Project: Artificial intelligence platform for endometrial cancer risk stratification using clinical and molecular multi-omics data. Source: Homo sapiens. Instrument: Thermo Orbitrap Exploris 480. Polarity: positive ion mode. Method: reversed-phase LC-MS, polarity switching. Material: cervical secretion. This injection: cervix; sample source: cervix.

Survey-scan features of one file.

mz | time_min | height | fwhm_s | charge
81.070 | 0.10 | 1.0e6 | 8 | -
81.070 | 0.31 | 1.1e6 | 4 | -
496.340 | 0.32 | 1.6e6 | 3 | 1
72.937 | 0.32 | 8.6e5 | 5 | -
88.023 | 0.35 | 5.2e5 | 4 | -
70.013 | 0.40 | 1.1e6 | 9 | -
72.937 | 0.41 | 9.6e5 | 5 | -
70.013 | 0.45 | 1.2e6 | 5 | -
72.937 | 0.50 | 9.7e5 | 7 | -
113.964 | 0.51 | 1.2e6 | 31 | -
81.070 | 0.53 | 1.1e6 | 17 | -
285.009 | 0.58 | 7.1e5 | 3 | -
303.078 | 0.59 | 4.5e6 | 3 | -
274.976 | 0.59 | 4.3e6 | 3 | -
284.047 | 0.59 | 4.2e6 | 3 | -
256.965 | 0.59 | 2.8e6 | 3 | -
240.987 | 0.59 | 2.8e6 | 3 | -
159.033 | 0.59 | 2.8e6 | 5 | -
125.025 | 0.59 | 2.6e6 | 5 | -
158.996 | 0.59 | 2.5e6 | 5 | -
243.020 | 0.59 | 2.2e6 | 3 | -
307.012 | 0.59 | 1.9e6 | 3 | -
343.021 | 0.59 | 1.7e6 | 3 | -
304.079 | 0.59 | 1.6e6 | 3 | -
292.986 | 0.59 | 1.5e6 | 4 | -
358.999 | 0.59 | 1.4e6 | 3 | -
305.074 | 0.59 | 1.4e6 | 3 | -
407.014 | 0.59 | 9.7e5 | 3 | -
102.968 | 0.59 | 9.5e5 | 3 | -
72.081 | 0.59 | 8.7e5 | 5 | -
300.024 | 0.59 | 8.3e5 | 4 | -
282.014 | 0.59 | 8.2e5 | 3 | -
319.055 | 0.59 | 7.1e5 | 3 | -
186.043 | 0.59 | 6.7e5 | 3 | -
185.082 | 0.59 | 5.7e5 | 3 | -
160.046 | 0.60 | 4.3e6 | 5 | 1
184.046 | 0.60 | 3.9e6 | 5 | -
179.076 | 0.60 | 3.8e6 | 5 | -
163.063 | 0.60 | 3.8e6 | 5 | -
177.007 | 0.60 | 3.7e6 | 5 | -
203.076 | 0.60 | 3.4e6 | 5 | 1
338.968 | 0.60 | 3.3e6 | 4 | -
389.015 | 0.60 | 3.2e6 | 3 | -
341.001 | 0.60 | 3.1e6 | 3 | 1
120.020 | 0.60 | 2.9e6 | 5 | -
143.019 | 0.60 | 2.8e6 | 5 | -
162.066 | 0.60 | 2.8e6 | 4 | -
221.087 | 0.60 | 2.8e6 | 5 | -
143.055 | 0.60 | 2.7e6 | 4 | -
137.029 | 0.60 | 2.4e6 | 5 | -
165.051 | 0.60 | 2.3e6 | 5 | -
347.005 | 0.60 | 1.9e6 | 3 | -
82.998 | 0.60 | 1.5e6 | 3 | -
390.017 | 0.60 | 1.5e6 | 3 | -
349.001 | 0.60 | 1.2e6 | 3 | -
465.002 | 0.60 | 9.4e5 | 2 | -
364.977 | 0.60 | 8.6e5 | 3 | -
288.993 | 0.60 | 8.1e5 | 4 | -
480.979 | 0.60 | 7.7e5 | 3 | -
491.015 | 0.60 | 6.1e5 | 3 | -
356.978 | 0.60 | 6.1e5 | 2 | -
506.993 | 0.60 | 6.0e5 | 3 | -
145.016 | 0.60 | 5.3e5 | 3 | -
180.978 | 0.61 | 5.5e6 | 5 | -
184.082 | 0.61 | 5.0e6 | 5 | -
568.998 | 0.61 | 4.2e6 | 3 | 1
158.012 | 0.61 | 3.8e6 | 5 | -
177.043 | 0.61 | 3.7e6 | 5 | -
420.970 | 0.61 | 3.1e6 | 3 | -
471.018 | 0.61 | 2.6e6 | 3 | -
198.989 | 0.61 | 2.3e6 | 4 | -
203.113 | 0.61 | 2.1e6 | 5 | -
511.012 | 0.61 | 1.9e6 | 3 | -
202.056 | 0.61 | 1.8e6 | 5 | -
553.021 | 0.61 | 1.7e6 | 3 | -
429.008 | 0.61 | 1.6e6 | 3 | -
183.011 | 0.61 | 1.3e6 | 5 | -
593.017 | 0.61 | 1.2e6 | 4 | -
165.001 | 0.61 | 1.1e6 | 5 | -
635.025 | 0.61 | 1.1e6 | 3 | -
304.970 | 0.61 | 1.1e6 | 5 | -
71.531 | 0.61 | 8.8e5 | 5 | -
513.009 | 0.61 | 6.9e5 | 3 | -
528.985 | 0.61 | 6.0e5 | 4 | -
446.980 | 0.61 | 5.6e5 | 3 | -
88.023 | 0.62 | 5.2e6 | 5 | -
100.024 | 0.62 | 4.7e6 | 5 | -
120.966 | 0.62 | 4.3e6 | 2 | -
584.976 | 0.62 | 4.3e6 | 3 | -
502.972 | 0.62 | 3.6e6 | 4 | -
97.991 | 0.62 | 3.4e6 | 5 | -
84.081 | 0.62 | 3.3e6 | 5 | -
666.979 | 0.62 | 3.0e6 | 3 | -
651.002 | 0.62 | 2.9e6 | 3 | -
733.005 | 0.62 | 2.8e6 | 3 | -
748.981 | 0.62 | 2.5e6 | 3 | -
72.028 | 0.62 | 2.4e6 | 4 | -
71.530 | 0.62 | 2.2e6 | 5 | -
815.007 | 0.62 | 2.1e6 | 3 | -
897.010 | 0.62 | 1.7e6 | 3 | -
134.996 | 0.62 | 1.3e6 | 5 | -
600.950 | 0.62 | 1.3e6 | 3 | -
83.536 | 0.62 | 1.1e6 | 5 | -
83.015 | 0.62 | 9.8e5 | 5 | -
84.011 | 0.62 | 9.1e5 | 5 | -
682.953 | 0.62 | 8.0e5 | 3 | -
81.014 | 0.62 | 7.7e5 | 3 | -
735.004 | 0.62 | 7.2e5 | 3 | -
202.093 | 0.62 | 6.6e5 | 3 | -
186.080 | 0.62 | 6.1e5 | 5 | -
442.961 | 0.63 | 3.7e6 | 4 | -
80.034 | 0.63 | 1.6e6 | 4 | -
348.978 | 0.63 | 1.3e6 | 3 | -
912.990 | 0.63 | 1.1e6 | 3 | -
83.037 | 0.63 | 1.1e6 | 3 | -
764.957 | 0.63 | 1.1e6 | 3 | -
79.520 | 0.63 | 1.0e6 | 5 | -
721.001 | 0.63 | 1.0e6 | 3 | -
266.975 | 0.63 | 7.7e5 | 3 | -
135.033 | 0.63 | 5.2e5 | 5 | -
130.086 | 0.64 | 5.0e6 | 5 | -
147.113 | 0.64 | 4.9e6 | 4 | -
852.976 | 0.64 | 4.4e6 | 3 | 1
903.028 | 0.64 | 4.3e6 | 3 | 1
1001.007 | 0.64 | 3.8e6 | 3 | -
934.978 | 0.64 | 3.2e6 | 2 | -
376.932 | 0.64 | 3.2e6 | 4 | -
985.031 | 0.64 | 2.9e6 | 3 | -
278.953 | 0.64 | 2.8e6 | 5 | -
540.938 | 0.64 | 2.5e6 | 3 | -
830.983 | 0.64 | 2.1e6 | 3 | -
500.992 | 0.64 | 2.0e6 | 4 | -
177.061 | 0.64 | 1.9e6 | 5 | -
90.526 | 0.64 | 1.8e6 | 5 | -
638.999 | 0.64 | 1.8e6 | 3 | -
254.983 | 0.64 | 1.7e6 | 5 | -
786.949 | 0.64 | 1.4e6 | 3 | -
595.073 | 0.64 | 1.4e6 | 3 | -
579.097 | 0.64 | 1.3e6 | 3 | -
704.944 | 0.64 | 1.3e6 | 3 | -
1067.035 | 0.64 | 1.3e6 | 3 | -
556.995 | 0.64 | 1.2e6 | 3 | -
513.071 | 0.64 | 1.1e6 | 3 | -
341.067 | 0.64 | 9.4e5 | 4 | -
677.077 | 0.64 | 9.2e5 | 3 | -
632.979 | 0.64 | 7.9e5 | 3 | -
280.950 | 0.64 | 7.6e5 | 3 | -
102.022 | 0.64 | 7.1e5 | 5 | -
740.980 | 0.64 | 6.8e5 | 3 | -
1089.028 | 0.65 | 4.1e6 | 2 | -
218.943 | 0.65 | 3.9e6 | 3 | -
617.065 | 0.65 | 3.7e6 | 3 | -
956.971 | 0.65 | 3.6e6 | 3 | -
519.089 | 0.65 | 3.4e6 | 3 | -
169.095 | 0.65 | 3.3e6 | 5 | -
382.949 | 0.65 | 2.6e6 | 3 | -
683.095 | 0.65 | 2.4e6 | 3 | -
207.051 | 0.65 | 2.3e6 | 3 | -
622.941 | 0.65 | 2.1e6 | 3 | -
75.446 | 0.65 | 2.0e6 | 3 | -
630.957 | 0.65 | 1.8e6 | 2 | -
765.097 | 0.65 | 1.8e6 | 3 | -
204.967 | 0.65 | 1.7e6 | 4 | -
84.558 | 0.65 | 1.7e6 | 3 | -
93.669 | 0.65 | 1.6e6 | 3 | -
535.063 | 0.65 | 1.6e6 | 3 | -
899.994 | 0.65 | 1.4e6 | 3 | -
847.100 | 0.65 | 1.4e6 | 3 | -
699.068 | 0.65 | 1.4e6 | 3 | -
431.067 | 0.65 | 1.4e6 | 3 | -
712.961 | 0.65 | 1.3e6 | 3 | -
876.969 | 0.65 | 1.3e6 | 3 | -
582.994 | 0.65 | 1.2e6 | 3 | -
808.937 | 0.65 | 1.1e6 | 3 | -
138.938 | 0.65 | 8.7e5 | 5 | -
664.998 | 0.65 | 7.5e5 | 3 | -
273.080 | 0.65 | 6.9e5 | 3 | -
281.994 | 0.66 | 2.7e6 | 2 | -
371.057 | 0.66 | 2.6e6 | 3 | -
548.922 | 0.67 | 5.4e6 | 3 | -
424.934 | 0.67 | 5.0e6 | 3 | -
630.925 | 0.67 | 3.9e6 | 3 | -
550.919 | 0.67 | 3.8e6 | 3 | -
794.929 | 0.67 | 3.3e6 | 2 | -
712.928 | 0.67 | 3.3e6 | 2 | -
632.922 | 0.67 | 2.9e6 | 2 | -
714.925 | 0.67 | 2.7e6 | 2 | -
796.928 | 0.67 | 2.3e6 | 2 | -
426.932 | 0.67 | 1.7e6 | 3 | -
854.887 | 0.67 | 1.6e6 | 2 | -
648.896 | 0.67 | 1.4e6 | 3 | -
728.902 | 0.67 | 1.4e6 | 3 | -
320.941 | 0.67 | 1.3e6 | 4 | -
305.157 | 0.67 | 5.8e5 | 11 | -
236.884 | 0.69 | 5.3e6 | 3 | -
271.965 | 0.69 | 4.6e6 | 7 | -
460.845 | 0.69 | 4.5e6 | 2 | -
482.893 | 0.69 | 4.4e6 | 3 | -
458.848 | 0.69 | 4.4e6 | 2 | -
238.881 | 0.69 | 4.3e6 | 2 | -
420.827 | 0.69 | 3.0e6 | 2 | -
400.890 | 0.69 | 2.9e6 | 3 | -
386.913 | 0.69 | 2.9e6 | 3 | -
436.801 | 0.69 | 2.8e6 | 2 | -
200.041 | 0.69 | 2.8e6 | 4 | -
278.900 | 0.69 | 2.5e6 | 3 | -
564.896 | 0.69 | 2.4e6 | 3 | -
502.830 | 0.69 | 2.4e6 | 2 | -
418.830 | 0.69 | 2.3e6 | 2 | -
542.848 | 0.69 | 2.2e6 | 3 | -
518.804 | 0.69 | 2.1e6 | 2 | -
326.957 | 0.69 | 2.1e6 | 3 | -
500.833 | 0.69 | 2.1e6 | 2 | -
434.804 | 0.69 | 2.1e6 | 2 | -
540.851 | 0.69 | 2.0e6 | 3 | -
462.843 | 0.69 | 2.0e6 | 3 | -
622.855 | 0.69 | 1.9e6 | 2 | -
516.807 | 0.69 | 1.9e6 | 2 | -
402.887 | 0.69 | 1.9e6 | 3 | -
273.962 | 0.69 | 1.8e6 | 7 | -
252.858 | 0.69 | 1.6e6 | 3 | -
280.865 | 0.69 | 1.6e6 | 2 | -
422.824 | 0.69 | 1.6e6 | 2 | -
360.871 | 0.69 | 1.6e6 | 2 | -
740.767 | 0.69 | 1.5e6 | 2 | -
254.855 | 0.69 | 1.4e6 | 3 | -
438.798 | 0.69 | 1.4e6 | 3 | -
498.866 | 0.69 | 1.3e6 | 3 | -
476.819 | 0.69 | 1.2e6 | 3 | -
378.842 | 0.69 | 1.2e6 | 3 | -
320.884 | 0.69 | 1.1e6 | 3 | -
224.904 | 0.69 | 1.0e6 | 2 | -
474.822 | 0.69 | 1.0e6 | 3 | -
418.861 | 0.69 | 5.8e5 | 3 | -
235.057 | 0.70 | 3.0e6 | 3 | -
197.101 | 0.70 | 2.6e6 | 3 | -
221.019 | 0.70 | 2.4e6 | 3 | -
284.010 | 0.70 | 2.3e6 | 4 | -
198.974 | 0.70 | 2.1e6 | 3 | -
325.922 | 0.70 | 2.0e6 | 3 | -
144.063 | 0.70 | 1.7e6 | 3 | -
362.095 | 0.70 | 1.7e6 | 3 | -
391.951 | 0.70 | 1.6e6 | 3 | -
449.909 | 0.70 | 1.3e6 | 2 | -
580.001 | 0.70 | 1.2e6 | 3 | -
500.864 | 0.70 | 1.2e6 | 3 | -
533.909 | 0.70 | 1.0e6 | 3 | -
301.877 | 0.70 | 1.0e6 | 7 | -
116.891 | 0.70 | 9.5e5 | 3 | -
327.919 | 0.70 | 9.1e5 | 3 | -
84.911 | 0.70 | 8.7e5 | 9 | -
100.917 | 0.70 | 7.4e5 | 3 | -
192.999 | 0.70 | 7.4e5 | 4 | -
523.842 | 0.70 | 7.4e5 | 3 | -
451.906 | 0.70 | 7.0e5 | 3 | -
219.027 | 0.71 | 5.5e6 | 3 | -
298.025 | 0.71 | 5.2e6 | 3 | -
207.014 | 0.71 | 4.2e6 | 4 | -
120.003 | 0.71 | 3.9e6 | 4 | -
251.989 | 0.71 | 3.8e6 | 3 | -
309.948 | 0.71 | 3.7e6 | 3 | -
180.003 | 0.71 | 3.2e6 | 3 | -
201.934 | 0.71 | 3.2e6 | 3 | -
150.014 | 0.71 | 3.1e6 | 5 | -
328.036 | 0.71 | 2.7e6 | 3 | -
349.966 | 0.71 | 2.5e6 | 3 | -
497.998 | 0.71 | 1.9e6 | 3 | -
555.957 | 0.71 | 1.9e6 | 3 | -
178.059 | 0.71 | 1.9e6 | 5 | -
177.025 | 0.71 | 1.9e6 | 4 | -
165.988 | 0.71 | 1.8e6 | 3 | -
415.995 | 0.71 | 1.8e6 | 3 | -
149.993 | 0.71 | 1.6e6 | 3 | -
531.913 | 0.71 | 1.6e6 | 3 | -
314.020 | 0.71 | 1.6e6 | 3 | -
273.981 | 0.71 | 1.5e6 | 3 | -
106.086 | 0.71 | 1.5e6 | 4 | -
355.047 | 0.71 | 1.4e6 | 3 | -
171.982 | 0.71 | 1.4e6 | 5 | -
311.945 | 0.71 | 1.3e6 | 3 | -
367.906 | 0.71 | 1.1e6 | 3 | -
225.035 | 0.71 | 1.1e6 | 3 | -
267.963 | 0.71 | 1.1e6 | 3 | -
179.090 | 0.71 | 1.0e6 | 3 | -
189.135 | 0.71 | 9.9e5 | 3 | -
374.941 | 0.71 | 9.1e5 | 4 | -
289.955 | 0.71 | 8.8e5 | 3 | -
259.965 | 0.71 | 8.5e5 | 3 | -
187.958 | 0.71 | 8.4e5 | 4 | -
260.027 | 0.71 | 7.9e5 | 5 | -
489.927 | 0.71 | 7.5e5 | 3 | -
228.037 | 0.71 | 6.6e5 | 6 | -
243.919 | 0.71 | 5.1e5 | 7 | -
150.112 | 0.72 | 3.5e6 | 24 | -
220.067 | 0.72 | 2.1e6 | 3 | -
316.982 | 0.72 | 1.9e6 | 4 | -
205.068 | 0.72 | 1.7e6 | 3 | -
207.972 | 0.72 | 1.4e6 | 5 | -
246.181 | 0.72 | 7.8e5 | 5 | -
267.046 | 0.73 | 4.6e6 | 3 | -
198.085 | 0.73 | 4.0e6 | 3 | -
83.022 | 0.73 | 3.4e6 | 3 | -
151.048 | 0.73 | 2.6e6 | 5 | -
274.188 | 0.73 | 2.6e6 | 3 | -
142.047 | 0.73 | 2.0e6 | 3 | -
175.058 | 0.73 | 2.0e6 | 3 | -
361.003 | 0.73 | 1.9e6 | 5 | -
116.107 | 0.73 | 1.2e6 | 4 | -
305.084 | 0.73 | 1.1e6 | 2 | -
227.945 | 0.73 | 1.1e6 | 6 | -
137.071 | 0.73 | 1.1e6 | 3 | -
188.035 | 0.73 | 1.0e6 | 3 | -
161.092 | 0.73 | 9.9e5 | 4 | -
155.043 | 0.73 | 9.8e5 | 5 | -
339.021 | 0.73 | 9.2e5 | 4 | -
150.000 | 0.73 | 7.0e5 | 3 | -
333.213 | 0.73 | 6.5e5 | 3 | -
188.176 | 0.73 | 6.5e5 | 7 | -
74.097 | 0.73 | 6.3e5 | 3 | -
390.915 | 0.73 | 6.3e5 | 3 | -
332.038 | 0.73 | 5.2e5 | 3 | -
287.245 | 0.74 | 4.8e6 | 3 | -
173.042 | 0.74 | 4.5e6 | 4 | -
152.032 | 0.74 | 4.0e6 | 5 | -
423.064 | 0.74 | 3.6e6 | 5 | -
112.051 | 0.74 | 2.4e6 | 3 | -
674.154 | 0.74 | 2.3e6 | 3 | -
287.939 | 0.74 | 2.1e6 | 8 | -
229.980 | 0.74 | 1.8e6 | 8 | -
146.117 | 0.74 | 1.8e6 | 5 | -
249.037 | 0.74 | 1.8e6 | 5 | -
206.055 | 0.74 | 1.6e6 | 5 | -
161.041 | 0.74 | 1.5e6 | 3 | -
285.903 | 0.74 | 1.4e6 | 7 | -
207.998 | 0.74 | 1.4e6 | 7 | -
512.101 | 0.74 | 1.3e6 | 3 | -
439.038 | 0.74 | 1.2e6 | 3 | -
88.521 | 0.74 | 1.1e6 | 2 | -
185.042 | 0.74 | 1.1e6 | 4 | -
238.045 | 0.74 | 1.0e6 | 4 | -
289.936 | 0.74 | 9.6e5 | 7 | -
329.924 | 0.74 | 7.4e5 | 4 | -
303.874 | 0.74 | 7.1e5 | 6 | -
418.962 | 0.74 | 5.9e5 | 4 | -
552.189 | 0.74 | 5.3e5 | 3 | -
244.079 | 0.75 | 4.3e6 | 3 | -
601.090 | 0.75 | 2.4e6 | 4 | -
263.074 | 0.75 | 2.4e6 | 6 | 1
399.144 | 0.75 | 2.4e6 | 3 | -
160.097 | 0.75 | 2.0e6 | 3 | -
133.074 | 0.75 | 1.5e6 | 2 | -
178.009 | 0.75 | 1.4e6 | 5 | -
182.058 | 0.75 | 1.4e6 | 3 | -
260.053 | 0.75 | 1.3e6 | 5 | -
425.061 | 0.75 | 1.3e6 | 4 | -
643.076 | 0.75 | 1.1e6 | 3 | -
272.066 | 0.75 | 1.1e6 | 3 | -
836.206 | 0.75 | 1.1e6 | 3 | -
703.030 | 0.75 | 1.1e6 | 3 | -
129.066 | 0.75 | 1.0e6 | 4 | -
232.129 | 0.75 | 9.9e5 | 7 | -
335.095 | 0.75 | 9.7e5 | 3 | -
603.088 | 0.75 | 9.1e5 | 3 | -
343.862 | 0.75 | 8.9e5 | 7 | -
345.858 | 0.75 | 8.8e5 | 7 | -
568.185 | 0.75 | 8.0e5 | 3 | -
359.835 | 0.75 | 7.9e5 | 6 | -
103.039 | 0.75 | 7.4e5 | 8 | -
214.059 | 0.75 | 7.3e5 | 4 | -
185.032 | 0.75 | 7.1e5 | 3 | -
879.059 | 0.75 | 6.7e5 | 3 | -
719.005 | 0.75 | 6.6e5 | 3 | -
376.977 | 0.75 | 6.6e5 | 8 | -
354.077 | 0.75 | 6.4e5 | 6 | -
419.791 | 0.75 | 6.3e5 | 3 | -
163.978 | 0.75 | 6.3e5 | 4 | -
345.103 | 0.75 | 6.2e5 | 4 | -
479.747 | 0.75 | 5.8e5 | 4 | -
461.776 | 0.75 | 5.6e5 | 4 | -
441.035 | 0.75 | 5.4e5 | 4 | -
140.903 | 0.75 | 5.3e5 | 4 | -
818.947 | 0.75 | 5.1e5 | 3 | -
160.133 | 0.76 | 5.1e6 | 3 | -
747.169 | 0.76 | 5.0e6 | 3 | 1
120.066 | 0.76 | 3.0e6 | 7 | -
117.074 | 0.76 | 2.6e6 | 4 | -
74.060 | 0.76 | 2.4e6 | 12 | -
256.821 | 0.76 | 2.2e6 | 4 | -
159.076 | 0.76 | 1.9e6 | 7 | -
72.081 | 0.76 | 1.8e6 | 3 | -
805.126 | 0.76 | 1.4e6 | 3 | -
76.579 | 0.76 | 1.4e6 | 3 | -
176.103 | 0.76 | 1.4e6 | 5 | -
106.050 | 0.76 | 1.3e6 | 6 | -
258.819 | 0.76 | 1.2e6 | 7 | -
272.795 | 0.76 | 1.1e6 | 4 | -
270.798 | 0.76 | 1.0e6 | 3 | -
406.132 | 0.76 | 1.0e6 | 4 | -
863.087 | 0.76 | 1.0e6 | 3 | -
194.139 | 0.76 | 1.0e6 | 6 | -
